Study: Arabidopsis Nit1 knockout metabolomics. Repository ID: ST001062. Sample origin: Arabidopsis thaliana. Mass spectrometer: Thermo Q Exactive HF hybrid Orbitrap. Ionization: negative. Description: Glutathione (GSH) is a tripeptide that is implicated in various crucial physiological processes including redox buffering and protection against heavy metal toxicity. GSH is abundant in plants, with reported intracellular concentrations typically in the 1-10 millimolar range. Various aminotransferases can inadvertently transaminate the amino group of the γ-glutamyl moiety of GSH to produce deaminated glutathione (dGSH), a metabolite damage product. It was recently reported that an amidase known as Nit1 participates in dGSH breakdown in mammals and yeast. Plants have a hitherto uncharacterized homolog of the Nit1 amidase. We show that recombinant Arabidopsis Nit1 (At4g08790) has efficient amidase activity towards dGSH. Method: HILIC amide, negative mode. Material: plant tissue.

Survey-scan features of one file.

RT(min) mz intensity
8.14 74.023 2.1e6
8.14 133.042 1.3e6
8.14 133.008 1.1e6
8.14 132.987 8.7e5
8.14 133.021 5.5e5
8.14 100.932 3.5e5
8.14 230.043 3.3e5
8.14 310.057 2.4e5
8.14 183.986 2.4e5
8.15 203.103 2.2e5
8.15 304.034 1.9e5
8.16 332.084 2.0e5
8.16 161.045 1.7e6
8.16 116.034 9.5e5
8.17 119.034 1.2e6
8.17 138.970 2.7e5
8.17 160.024 1.8e5
8.20 289.018 6.4e5
8.20 331.948 2.7e5
8.20 233.966 1.9e5
8.21 231.098 4.6e5
8.24 122.024 3.3e5
8.24 273.073 2.9e5
8.24 402.041 1.8e5
8.24 300.073 9.6e5
8.24 256.083 7.0e5
8.24 227.937 4.8e5
8.24 271.069 4.4e5
8.24 317.063 3.8e5
8.24 335.026 3.8e5
8.24 250.018 2.4e5
8.25 91.002 1.8e6
8.27 135.029 1.9e6
8.27 160.061 1.0e6
8.27 89.023 7.8e5
8.27 133.008 6.6e5
8.27 255.054 5.7e5
8.27 248.922 3.1e5
8.27 243.062 2.6e5
8.27 308.992 2.2e5
8.27 74.023 3.2e5
8.27 173.092 1.9e5
8.28 129.975 2.3e5
8.29 245.114 2.2e5
8.30 133.040 5.6e5
8.31 187.941 2.0e6
8.31 128.034 1.9e6
8.31 311.044 1.7e6
8.31 133.019 1.2e6
8.31 132.985 1.2e6
8.31 207.051 1.1e6
8.31 133.007 1.1e6
8.31 281.088 9.8e5
8.31 133.008 9.3e5
8.31 100.932 6.0e5
8.31 460.167 5.5e5
8.31 229.937 4.1e5
8.31 515.162 3.8e5
8.31 505.178 3.1e5
8.31 751.214 2.3e5
8.31 471.076 2.2e5
8.31 513.146 2.2e5
8.31 607.174 2.2e5
8.31 188.941 2.1e5
8.31 436.032 2.1e5
8.31 133.001 2.0e5
8.31 489.147 1.8e5
8.31 96.778 1.7e6
8.31 533.136 1.4e6
8.31 477.147 1.4e6
8.31 305.045 1.3e6
8.31 89.023 1.3e6
8.31 455.102 1.1e6
8.31 549.168 1.0e6
8.31 133.042 9.7e5
8.31 101.026 9.5e5
8.31 353.036 9.2e5
8.31 96.780 9.2e5
8.31 133.018 8.8e5
8.31 61.986 8.7e5
8.31 232.931 6.5e5
8.31 491.162 6.3e5
8.31 85.277 5.9e5
8.31 521.173 5.7e5
8.31 623.205 5.6e5
8.31 729.232 5.5e5
8.31 101.028 4.8e5
8.31 241.012 4.8e5
8.31 431.104 4.4e5
8.31 175.060 3.7e5
8.31 85.279 3.1e5
8.31 439.086 3.0e5
8.31 118.783 2.9e5
8.31 97.029 2.7e5
8.31 321.083 2.5e5
8.31 144.922 2.1e5
8.31 131.034 2.0e5
8.31 233.930 1.9e5
8.32 583.129 7.8e5
8.32 75.914 3.4e5
8.32 497.113 3.0e5
8.32 115.919 2.1e5
8.32 453.102 1.9e5
8.33 502.178 4.2e5
8.33 663.200 2.7e5
8.34 160.061 6.5e5
8.35 566.173 2.5e6
8.35 146.965 6.9e5
8.35 588.155 5.5e5
8.36 352.065 6.0e5
8.36 132.986 4.7e5
8.36 192.069 3.8e5
8.36 129.975 2.5e5
8.36 331.948 2.5e5
8.37 246.038 2.2e5
8.38 112.984 6.6e5
8.38 359.120 2.6e6
8.38 133.016 1.0e6
8.38 447.136 8.1e5
8.38 349.091 6.3e5
8.38 538.178 5.7e5
8.38 427.107 2.8e5
8.38 560.160 1.9e5
8.39 523.188 4.6e5
8.39 505.142 3.4e5
8.39 479.162 3.3e5
8.40 146.965 1.7e6
8.40 189.087 1.1e6
8.40 294.045 2.3e5
8.41 309.034 2.3e5
8.42 289.018 3.3e5
8.42 250.018 2.2e5
8.42 146.965 2.1e6
8.42 217.991 1.6e6
8.42 112.984 5.6e5
8.42 164.038 3.1e5
8.43 203.103 4.0e5
8.44 330.021 5.5e5
8.44 213.078 3.4e5
8.45 587.161 8.6e5
8.45 146.057 5.0e5
8.45 237.062 4.2e5
8.45 513.076 3.0e5
8.45 91.003 1.9e6
8.45 133.005 4.9e5
8.45 413.095 4.8e5
8.45 246.102 2.5e5
8.45 132.592 2.5e5
8.45 133.436 2.2e5
8.46 61.260 2.0e6
8.46 89.023 1.3e6
8.46 133.041 1.1e6
8.46 133.007 1.1e6
8.46 61.261 1.0e6
8.46 78.958 8.0e5
8.46 152.995 5.7e5
8.46 171.005 4.5e5
8.46 145.542 4.1e5
8.46 144.581 4.0e5
8.46 175.060 3.4e5
8.47 146.058 2.7e6
8.47 313.113 2.1e6
8.47 71.012 1.4e6
8.47 502.147 1.3e6
8.47 109.040 1.3e6
8.47 242.080 1.1e6
8.47 101.071 6.7e5
8.47 125.035 4.7e5
8.47 72.992 4.7e5
8.47 142.950 4.2e5
8.47 147.218 3.9e5
8.47 487.178 3.6e5
8.48 149.086 7.7e5
8.48 319.091 7.4e5
8.48 329.087 3.8e5
8.48 513.146 2.8e5
8.48 296.162 1.9e5
8.48 208.057 8.6e5
8.48 213.049 4.3e5
8.48 174.040 3.0e5
8.48 515.138 2.0e5
8.48 306.049 1.9e5
8.48 133.001 1.8e5
8.50 230.039 7.3e5
8.51 84.269 5.2e5
8.51 241.012 2.9e5
8.51 84.271 2.4e5
8.52 403.078 1.9e6
8.52 225.004 1.3e6
8.52 74.023 9.2e5
8.52 343.098 4.5e5
8.52 367.034 3.0e5
8.52 290.982 2.5e5
8.52 432.150 2.2e5
8.52 425.060 1.9e5
8.53 72.008 1.7e6
8.53 373.084 1.6e6
8.53 421.098 1.3e6
8.53 149.045 1.3e6
8.53 132.985 1.1e6
8.53 129.018 1.1e6
8.53 115.014 8.4e5
8.53 235.046 7.6e5
8.53 353.036 6.1e5
8.53 385.122 5.8e5
8.53 158.020 4.2e5
8.53 367.074 3.9e5
8.53 131.034 2.7e5
8.53 376.110 2.6e5
8.53 75.007 2.5e5
8.53 274.973 2.4e5
8.53 148.032 2.4e5
8.53 400.111 2.3e5
8.53 234.025 2.2e5
8.53 571.121 2.1e5
8.53 343.995 2.0e5
8.53 309.069 2.0e5
8.53 273.025 1.8e5
8.53 119.034 1.8e5
8.53 341.095 1.8e5
8.54 238.043 1.5e6
8.54 209.030 5.0e5
8.54 302.072 4.6e5
8.54 176.044 3.0e5
8.54 295.067 2.6e5
8.54 389.058 2.2e5
8.54 265.043 2.0e5
8.54 345.046 1.9e5
8.54 366.090 6.9e5
8.54 105.031 2.4e5
8.55 190.035 2.7e6
8.55 74.023 2.6e6
8.55 135.017 1.9e6
8.55 305.045 1.9e6
8.55 133.007 1.4e6
8.55 89.023 1.3e6
8.55 133.043 1.2e6
8.55 133.019 9.8e5
8.55 260.025 9.5e5
8.55 132.987 9.2e5
8.55 116.034 8.5e5
8.55 244.963 5.0e5
8.55 381.079 4.5e5
8.55 98.024 3.9e5
8.55 193.035 3.1e5
8.55 280.013 2.4e5
8.55 132.592 2.3e5
8.55 335.026 2.3e5
8.55 133.435 2.1e5
8.55 131.158 2.0e5
8.55 145.013 2.0e5
8.56 231.060 1.1e6
8.56 189.012 5.5e5
8.56 308.992 4.8e5
8.56 230.039 4.7e5
8.56 246.042 4.7e5
8.56 272.087 4.3e5
8.56 254.015 3.5e5
8.56 172.022 2.5e5
8.56 206.049 2.5e5
8.56 233.030 2.4e5
8.56 217.083 1.9e5
8.56 247.034 1.8e5
8.57 132.041 1.7e6
8.57 187.072 1.3e6
8.57 248.922 3.3e5
8.57 227.936 2.5e5
8.57 133.018 1.6e6
8.57 217.991 1.2e6
8.57 250.018 2.2e5
8.57 133.024 2.0e5
8.58 332.084 2.7e6
8.58 299.097 1.9e5
8.59 254.982 3.7e5
8.59 269.088 2.2e5
8.59 329.083 2.0e5
8.60 401.141 4.2e5
8.60 199.033 3.1e5
8.61 95.024 1.2e6
8.61 263.100 7.8e5
8.61 194.041 4.1e5
8.61 111.019 2.9e5
8.61 439.117 2.6e5
8.61 404.105 1.9e6
8.61 473.163 8.1e5
8.61 100.932 5.4e5
8.61 301.056 4.4e5
8.61 271.974 3.0e5
8.61 231.997 2.8e5
8.61 370.059 2.8e5
8.61 168.970 2.6e5
8.61 189.004 2.1e5
8.62 320.092 3.0e5
8.63 231.023 2.1e6
8.63 104.034 1.4e6
8.63 300.081 8.5e5
8.63 308.992 7.6e5
8.63 367.034 4.4e5
8.63 514.168 3.4e5
8.63 264.966 2.7e5
8.63 323.008 2.7e5
8.63 186.051 2.4e5
8.64 488.163 1.3e6
8.64 290.981 3.4e5
8.64 335.026 2.3e5
8.65 598.095 4.4e5
8.65 313.116 2.8e5
8.65 223.061 2.2e5
8.65 331.055 1.2e6
8.65 148.057 8.4e5
8.65 151.076 8.1e5
8.65 383.115 7.0e5
8.65 304.013 6.1e5
8.65 318.100 5.0e5
8.65 168.990 4.1e5
8.65 367.052 2.7e5
8.66 147.042 2.6e6
8.66 145.560 1.3e6
8.66 146.532 1.3e6
8.66 105.074 1.1e6
8.66 133.041 9.7e5
8.66 143.913 8.6e5
8.66 148.225 8.4e5
8.66 131.053 6.4e5
8.66 183.970 6.3e5
8.66 233.030 4.2e5
8.66 287.034 3.6e5
8.66 130.047 3.1e5
8.66 117.018 3.0e5
8.67 232.932 4.4e5
8.67 168.027 2.6e5
8.67 100.039 1.9e5
8.68 337.063 1.7e6
8.68 353.037 6.9e5
8.68 245.971 5.7e5
8.68 359.045 4.0e5
8.68 244.023 3.0e5
8.68 219.051 2.8e5
8.68 201.981 2.2e5
8.69 132.986 7.9e5
8.69 286.974 5.1e5
8.69 283.049 4.8e5
8.69 266.005 3.8e5
8.69 261.073 3.5e5
8.69 105.018 3.2e5
8.69 421.066 3.0e5
8.69 319.031 2.2e5
8.69 135.029 1.9e6
8.69 305.045 1.8e6
8.69 191.055 1.7e6
8.69 129.018 1.7e6
8.69 343.124 1.3e6
8.69 321.142 1.3e6
8.69 158.045 1.1e6
8.69 325.057 9.2e5
8.69 87.007 8.6e5
8.69 101.023 8.5e5
8.69 175.024 8.3e5
8.69 96.968 8.0e5
8.69 221.066 7.5e5
8.69 202.035 7.3e5
8.69 221.030 6.9e5
8.69 209.030 6.6e5
8.69 108.011 6.2e5
8.69 194.012 5.3e5
8.69 219.098 5.1e5
8.69 99.008 4.7e5
8.69 365.105 4.3e5
8.69 234.025 4.1e5
8.69 514.168 3.8e5
8.69 233.030 3.2e5
8.69 295.067 2.9e5
8.69 339.072 2.2e5
8.69 419.047 2.2e5
8.69 98.023 2.1e5
8.70 150.022 8.1e5
8.70 371.166 6.5e5
8.70 96.044 5.2e5
8.70 85.028 4.0e5
8.70 275.041 3.9e5
8.71 215.032 7.8e5
8.71 235.046 6.8e5
8.71 516.205 6.5e5
8.71 88.987 5.7e5
8.71 161.045 4.4e5
8.71 272.066 3.5e5
8.71 286.105 3.4e5
8.71 278.052 3.1e5
8.71 217.083 2.8e5
8.72 182.996 1.7e6
8.72 207.051 1.7e6
8.72 242.052 1.1e6
8.72 248.078 5.9e5
8.72 132.029 4.9e5
8.72 133.043 4.9e5
8.72 259.066 4.7e5
8.72 193.035 4.2e5
8.72 278.981 4.1e5
8.72 196.976 3.6e5
8.72 192.022 3.5e5
